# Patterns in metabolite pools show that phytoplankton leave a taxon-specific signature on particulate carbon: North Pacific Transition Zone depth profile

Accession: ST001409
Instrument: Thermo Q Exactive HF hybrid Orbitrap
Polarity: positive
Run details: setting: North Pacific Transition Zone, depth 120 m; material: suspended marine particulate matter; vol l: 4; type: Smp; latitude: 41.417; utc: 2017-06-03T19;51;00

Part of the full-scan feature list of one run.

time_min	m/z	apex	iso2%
0.10	84.081	1.7e7	-
0.10	124.087	1.1e7	-
0.10	214.090	1.1e7	5
0.10	98.072	3.0e6	-
0.10	80.050	1.6e6	-
0.10	74.061	8.9e5	-
0.10	231.116	8.5e5	-
0.10	158.027	8.1e5	-
0.10	60.045	7.4e5	-
0.10	118.065	5.5e5	-
0.10	167.093	3.4e5	-
0.10	141.000	2.8e5	-
0.10	136.022	2.4e5	-
0.10	129.091	2.2e5	-
0.12	179.093	9.7e6	-
0.12	84.056	4.9e6	-
0.12	85.040	3.2e6	-
0.12	99.056	1.9e6	-
0.12	137.082	9.8e5	-
0.12	112.051	8.2e5	-
0.12	113.071	5.8e5	-
0.12	71.061	5.6e5	-
0.12	140.082	4.9e5	-
0.12	81.045	4.9e5	-
0.12	68.050	4.6e5	-
0.12	120.056	2.9e5	-
0.12	82.053	2.3e5	-
0.12	202.109	2.2e5	-
0.14	74.097	1.3e7	-
0.14	88.076	1.7e6	-
0.14	111.092	9.1e5	-
0.14	72.081	8.5e5	-
0.14	168.069	8.4e5	-
0.14	113.108	7.6e5	-
0.14	125.107	5.5e5	-
0.14	139.123	5.2e5	-
0.14	101.108	3.1e5	-
0.14	99.092	2.8e5	-
0.14	100.112	2.7e5	-
0.15	296.046	9.7e6	-
0.15	102.092	3.4e5	-
0.17	338.342	5.5e5	-
0.17	282.279	3.7e5	-
0.17	357.098	3.2e5	-
0.20	61.040	1.3e6	-
0.23	94.066	7.8e5	-
0.32	110.072	4.2e5	-
0.32	70.066	2.3e5	-
0.83	92.037	3.5e5	-
0.99	234.077	1.1e6	-
1.13	83.061	9.7e6	-
1.19	125.082	6.0e5	-
1.21	61.040	9.7e5	-
1.71	391.285	3.1e5	-
1.74	217.107	5.5e5	-
1.74	256.175	2.6e5	-
1.74	288.290	2.6e5	-
1.74	234.134	2.5e5	-
1.75	149.060	2.9e5	-
1.75	149.023	2.5e5	-
1.82	171.149	3.1e5	-
1.82	375.290	2.5e5	-
1.85	172.133	8.1e5	-
1.86	99.092	1.8e6	-
1.86	109.101	3.0e5	-
1.88	432.280	2.7e5	-
1.89	193.144	4.5e5	-
1.89	210.170	2.3e5	-
1.91	135.102	4.0e5	-
1.92	190.032	6.1e6	4
1.92	207.059	3.4e6	4
1.92	388.254	5.9e5	-
1.92	212.164	3.0e5	-
1.92	268.111	2.7e5	-
1.94	191.031	7.1e5	-
1.94	142.098	6.5e5	-
1.95	344.228	8.7e5	-
1.98	226.180	1.3e6	-
1.98	244.191	1.3e6	-
2.00	300.202	7.8e5	-
2.00	283.175	3.3e5	-
2.03	192.159	2.3e5	-
2.06	134.063	3.5e5	-
2.07	239.149	9.6e5	-
2.07	256.175	4.9e5	-
2.09	385.110	3.8e5	-
2.13	117.102	7.5e5	-
2.16	114.092	4.7e6	-
2.16	186.113	1.4e6	-
2.16	226.144	5.7e5	-
2.16	322.847	2.9e5	-
2.18	195.123	2.7e6	2
2.18	212.149	5.3e5	-
2.18	324.846	3.7e5	-
2.23	183.102	1.7e6	-
2.23	218.139	6.8e5	-
2.23	137.096	4.5e5	-
2.23	396.801	2.9e5	-
2.23	262.165	2.3e5	-
2.24	202.180	9.6e5	-
